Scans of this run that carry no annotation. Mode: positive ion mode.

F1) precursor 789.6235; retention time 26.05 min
265.965|0.9
670.463|2.1
670.967|1.5
787.626|1.0
789.624|100.0

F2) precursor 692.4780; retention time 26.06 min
309.279|3.8
657.455|7.3
657.958|5.3
658.460|2.3
692.477|100.0

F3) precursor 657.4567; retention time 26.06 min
655.459|1.8
657.456|100.0

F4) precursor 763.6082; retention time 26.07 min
236.150|6.4
763.607|100.0

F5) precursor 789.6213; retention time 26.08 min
670.464|1.0
789.622|100.0

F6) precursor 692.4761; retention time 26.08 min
309.279|3.0
310.283|1.0
657.456|2.1
657.958|2.1
692.477|100.0

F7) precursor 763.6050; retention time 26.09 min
236.151|5.6
692.980|5.0
693.481|3.6
763.609|100.0

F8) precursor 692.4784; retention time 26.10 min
309.281|3.8
310.283|0.8
657.457|0.6
692.478|100.0

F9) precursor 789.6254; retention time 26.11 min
129.988|0.6
304.974|0.6
789.623|100.0

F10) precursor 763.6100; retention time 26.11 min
236.150|4.8
692.979|9.3
693.482|5.5
763.606|100.0

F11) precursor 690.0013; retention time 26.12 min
309.280|100.0
310.283|17.6

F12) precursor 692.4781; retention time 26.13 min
309.280|4.3
310.284|0.9
692.478|100.0

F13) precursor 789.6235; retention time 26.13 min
787.628|0.8
789.623|100.0

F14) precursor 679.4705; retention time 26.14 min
677.478|7.9
679.470|100.0

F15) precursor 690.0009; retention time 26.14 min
69.070|6.3
81.069|5.6
309.280|100.0
310.283|23.4
689.995|5.7

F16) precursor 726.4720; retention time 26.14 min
692.478|100.0
692.980|84.7
693.481|33.7
693.986|12.2

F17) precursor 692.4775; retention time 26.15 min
309.280|4.4
310.284|1.2
692.478|100.0

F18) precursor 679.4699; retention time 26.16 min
309.280|2.0
677.475|2.3
679.470|100.0

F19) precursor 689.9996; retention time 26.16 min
95.086|5.0
226.950|4.8
309.280|100.0
310.283|23.4
690.002|5.9

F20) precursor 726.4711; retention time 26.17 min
692.477|100.0
692.979|86.7
693.481|37.6
693.983|13.1
694.488|3.0

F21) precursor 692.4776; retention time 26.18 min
309.280|4.4
310.284|1.1
692.478|100.0

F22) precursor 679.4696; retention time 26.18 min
283.264|2.3
309.279|1.4
677.474|2.1
679.470|100.0

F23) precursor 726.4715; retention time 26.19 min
692.478|100.0
692.980|87.4
693.481|42.7
693.982|13.0

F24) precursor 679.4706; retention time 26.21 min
283.264|1.7
309.280|1.5
677.484|1.2
679.470|100.0

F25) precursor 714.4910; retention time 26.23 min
85.997|4.8
90.977|5.3
129.988|8.8
226.951|5.1
265.963|25.6
304.975|9.6
309.280|5.6
679.472|16.8
679.972|12.6
680.474|6.4
714.490|100.0

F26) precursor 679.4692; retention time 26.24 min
283.263|2.1
677.480|2.1
679.469|100.0

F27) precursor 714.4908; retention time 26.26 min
85.997|2.1
90.977|1.5
129.988|3.9
226.951|2.3
265.964|9.5
304.974|5.4
309.281|2.6
679.471|4.1
679.971|3.0
714.491|100.0

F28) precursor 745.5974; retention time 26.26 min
692.474|2.8
714.491|8.6
714.992|8.7
715.494|2.4
745.596|100.0

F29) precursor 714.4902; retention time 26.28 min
90.977|0.9
129.988|2.1
226.953|1.0
265.963|5.4
304.974|1.4
309.280|3.4
310.281|1.1
714.490|100.0

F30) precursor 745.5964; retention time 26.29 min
714.490|10.0
714.993|7.5
715.495|2.4
745.597|100.0

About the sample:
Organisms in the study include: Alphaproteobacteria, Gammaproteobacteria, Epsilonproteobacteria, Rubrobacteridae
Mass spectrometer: maXis
Method: C18 reversed phase, positive ESI, maXis QToF
Extract: acetone extract of biomass
Material: bacterial cells
Project: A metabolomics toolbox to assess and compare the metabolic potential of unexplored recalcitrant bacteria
